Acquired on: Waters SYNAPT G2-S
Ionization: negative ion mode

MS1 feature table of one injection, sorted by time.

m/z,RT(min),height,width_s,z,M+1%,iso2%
138.860,1.44,1.8e2,58,-,-,-
101.933,1.44,1.7e2,32,-,-,-
381.159,1.44,1.6e2,49,-,-,-
423.166,1.44,1.2e2,20,-,-,-
169.088,1.52,2.0e2,63,-,-,-
421.227,1.52,2.0e2,90,-,-,-
395.254,1.52,1.9e2,26,-,-,-
401.124,1.52,1.4e2,35,-,-,-
612.313,1.52,1.4e2,55,-,-,-
167.107,1.57,1.8e2,76,-,-,-
180.924,1.57,1.4e2,35,-,-,-
371.245,1.57,1.2e2,21,-,-,-
267.233,1.57,1.1e2,47,-,-,-
208.026,1.62,1.1e2,32,-,-,-
292.987,1.62,1.0e2,29,-,-,-
197.992,1.67,2.3e2,219,-,-,-
151.040,1.67,1.7e2,49,-,-,-
266.006,1.67,1.1e2,40,-,-,-
180.999,1.72,1.5e2,18,-,-,-
489.295,1.72,1.5e2,35,-,-,-
275.166,1.72,9.5e1,23,-,-,-
207.068,1.77,1.9e2,35,-,-,-
279.233,1.77,1.8e2,113,-,-,-
313.107,1.77,1.6e2,47,-,-,-
239.092,1.77,1.4e2,26,-,-,-
209.082,1.77,1.4e2,35,-,-,-
196.984,1.77,1.3e2,58,-,-,-
223.008,1.82,2.3e2,75,-,-,-
185.082,1.82,2.0e2,131,-,-,-
333.207,1.82,1.9e2,107,-,-,-
239.067,1.82,1.9e2,128,-,-,-
323.151,1.82,1.8e2,41,-,-,-
282.251,1.82,1.6e2,98,-,-,-
222.078,1.82,1.4e2,21,-,-,-
159.893,1.82,1.4e2,73,-,-,-
277.182,1.82,1.2e2,21,-,-,-
257.041,1.87,2.7e2,55,-,-,-
102.957,1.87,2.0e2,29,-,-,-
367.215,1.87,1.4e2,61,-,-,-
250.144,1.92,1.7e2,23,-,-,-
197.019,1.92,1.6e2,38,-,-,-
310.931,1.92,1.5e2,96,-,-,-
316.740,1.92,1.3e2,32,-,-,-
219.102,2.00,2.1e2,49,-,-,-
159.066,2.00,1.8e2,32,-,-,-
229.145,2.00,1.7e2,23,-,-,-
396.145,2.00,1.3e2,92,-,-,-
353.164,2.00,1.3e2,29,-,-,-
529.303,2.00,1.2e2,26,-,-,-
313.103,2.05,1.8e2,34,-,-,-
156.895,2.05,1.8e2,32,-,-,-
186.113,2.05,1.6e2,29,-,-,-
565.321,2.05,1.6e2,119,-,-,-
295.157,2.05,1.4e2,20,-,-,-
280.966,2.05,1.4e2,32,-,-,-
294.137,2.05,1.2e2,70,-,-,-
410.161,2.10,2.6e2,116,-,-,-
294.950,2.10,1.8e2,52,-,-,-
68.995,2.10,1.4e2,29,-,-,-
234.933,2.10,1.0e2,29,-,-,-
385.190,2.15,1.9e2,29,-,-,-
357.162,2.15,1.8e2,46,-,-,-
230.985,2.15,1.6e2,29,-,-,-
585.364,2.15,1.5e2,67,-,-,-
612.317,2.15,1.3e2,18,-,-,-
667.061,2.15,1.3e2,32,-,-,-
327.263,2.20,2.0e2,64,-,-,-
283.191,2.20,1.9e2,79,-,-,-
223.005,2.20,1.7e2,32,-,-,-
354.218,2.20,1.5e2,99,-,-,-
557.333,2.20,1.0e2,21,-,-,-
223.028,2.25,1.7e2,15,-,-,-
160.893,2.25,1.6e2,99,-,-,-
295.135,2.25,1.5e2,34,-,-,-
429.154,2.25,1.2e2,47,-,-,-
236.931,2.25,1.2e2,37,-,-,-
197.024,2.25,1.1e2,23,-,-,-
335.189,2.30,2.5e2,119,-,-,-
101.934,2.30,2.3e2,29,-,-,-
377.160,2.30,1.8e2,67,-,-,-
409.185,2.30,1.5e2,44,-,-,-
101.981,2.30,1.5e2,17,-,-,-
186.044,2.30,1.5e2,58,-,-,-
383.144,2.30,1.4e2,20,-,-,-
279.126,2.30,1.3e2,38,-,-,-
342.204,2.35,1.6e2,29,-,-,-
323.121,2.35,1.6e2,41,-,-,-
86.986,2.35,1.5e2,64,-,-,-
204.957,2.35,1.4e2,35,-,-,-
100.926,2.35,1.3e2,47,-,-,-
237.079,2.35,1.3e2,66,-,-,-
295.154,2.35,1.1e2,32,-,-,-
275.066,2.35,1.1e2,38,-,-,-
951.677,2.35,1.0e2,12,-,-,-
257.042,2.40,2.7e2,212,-,-,-
323.124,2.40,2.2e2,197,-,-,-
210.042,2.40,2.0e2,76,-,-,-
379.214,2.40,1.8e2,49,-,-,-
171.985,2.40,1.7e2,50,-,-,-
181.052,2.40,1.4e2,38,-,-,-
196.983,2.40,1.4e2,17,-,-,-
407.217,2.40,1.3e2,29,-,-,-
243.160,2.40,1.1e2,32,-,-,-
209.083,2.48,1.6e2,46,-,-,-
223.119,2.48,1.5e2,43,-,-,-
209.048,2.48,1.4e2,47,-,-,-
338.125,2.48,1.4e2,26,-,-,-
443.300,2.48,1.4e2,52,-,-,-
229.144,2.48,1.3e2,23,-,-,-
313.176,2.53,2.2e2,46,-,-,-
296.043,2.53,1.8e2,38,-,-,-
401.122,2.53,1.7e2,26,-,-,-
182.009,2.53,1.5e2,66,-,-,-
245.985,2.53,1.4e2,46,-,-,-
308.154,2.53,1.4e2,58,-,-,-
579.241,2.53,1.3e2,90,-,-,-
145.050,2.53,1.3e2,38,-,-,-
269.175,2.58,1.8e2,95,-,-,-
1065.649,2.58,1.3e2,29,-,-,-
209.011,2.58,1.1e2,32,-,-,-
281.175,2.58,1.1e2,14,-,-,-
298.159,2.63,2.0e2,29,-,-,-
1018.662,2.63,1.6e2,55,-,-,-
201.993,2.68,2.2e2,46,-,-,-
186.036,2.68,1.6e2,44,-,-,-
287.186,2.68,1.6e2,49,-,-,-
223.066,2.68,1.4e2,32,-,-,-
159.894,2.68,1.2e2,23,-,-,-
381.191,2.74,1.9e2,38,-,-,-
224.057,2.74,1.6e2,55,-,-,-
327.254,2.74,1.6e2,44,-,-,-
295.159,2.74,1.6e2,32,-,-,-
293.211,2.74,1.5e2,32,-,-,-
182.045,2.74,1.5e2,17,-,-,-
156.894,2.74,1.2e2,26,-,-,-
267.232,2.79,2.0e2,38,-,-,-
219.104,2.79,2.0e2,43,-,-,-
239.065,2.79,1.8e2,24,-,-,-
144.982,2.79,1.8e2,67,-,-,-
235.925,2.79,1.6e2,81,-,-,-
449.294,2.79,1.1e2,23,-,-,-
333.133,2.84,2.6e2,99,-,-,-
387.118,2.84,2.4e2,35,-,-,-
1017.657,2.84,2.0e2,116,-,-,-
144.923,2.84,1.8e2,29,-,-,-
130.984,2.84,1.6e2,38,-,-,-
244.985,2.84,1.5e2,35,-,-,-
211.134,2.84,1.3e2,23,-,-,-
180.066,2.84,1.1e2,26,-,-,-
130.992,2.89,2.2e2,67,-,-,-
215.092,2.89,1.8e2,20,-,-,-
171.065,2.89,1.7e2,67,-,-,-
223.028,2.89,1.7e2,44,-,-,-
223.120,2.89,1.6e2,23,-,-,-
378.154,2.89,1.5e2,26,-,-,-
199.026,2.89,1.5e2,52,-,-,-
251.130,2.89,1.4e2,23,-,-,-
223.007,2.97,2.0e2,52,-,-,-
310.930,2.97,2.0e2,41,-,-,-
398.230,2.97,1.9e2,87,-,-,-
253.079,2.97,1.4e2,43,-,-,-
275.090,3.02,2.2e2,154,-,-,-
215.165,3.02,1.9e2,64,-,-,-
223.033,3.02,1.8e2,29,-,-,-
405.189,3.02,1.5e2,29,-,-,-
338.125,3.02,1.4e2,40,-,-,-
493.244,3.02,1.1e2,29,-,-,-
181.010,3.07,1.8e2,168,-,-,-
393.231,3.07,1.7e2,47,-,-,-
238.072,3.07,1.6e2,55,-,-,-
206.009,3.07,1.6e2,40,-,-,-
159.893,3.07,1.4e2,18,-,-,-
171.103,3.07,1.4e2,52,-,-,-
393.198,3.07,1.1e2,26,-,-,-
79.957,3.07,1.1e2,26,-,-,-
301.165,3.12,1.8e2,49,-,-,-
181.051,3.12,1.6e2,21,-,-,-
251.096,3.12,1.3e2,41,-,-,-
475.179,3.17,2.2e2,41,-,-,-
328.188,3.17,1.5e2,44,-,-,-
210.041,3.22,2.0e2,26,-,-,-
127.039,3.22,1.2e2,35,-,-,-
152.035,3.27,1.7e2,78,-,-,-
311.221,3.27,1.4e2,72,-,-,-
166.015,3.27,1.2e2,18,-,-,-
967.668,3.32,2.7e2,26,1,53,-
249.033,3.32,1.3e2,23,-,-,-
377.166,3.32,1.2e2,29,-,-,-
161.013,3.37,2.6e2,186,-,-,-
383.145,3.37,2.2e2,73,-,-,-
365.203,3.37,2.2e2,38,-,-,-
217.111,3.37,2.0e2,93,-,-,-
295.155,3.37,1.7e2,32,-,-,-
263.078,3.37,1.6e2,58,-,-,-
277.181,3.37,1.5e2,55,-,-,-
328.183,3.45,2.8e2,78,-,-,-
195.065,3.45,2.2e2,67,-,-,-
441.253,3.45,2.1e2,235,-,-,-
144.923,3.45,2.1e2,206,-,-,-
571.349,3.45,2.0e2,162,-,-,-
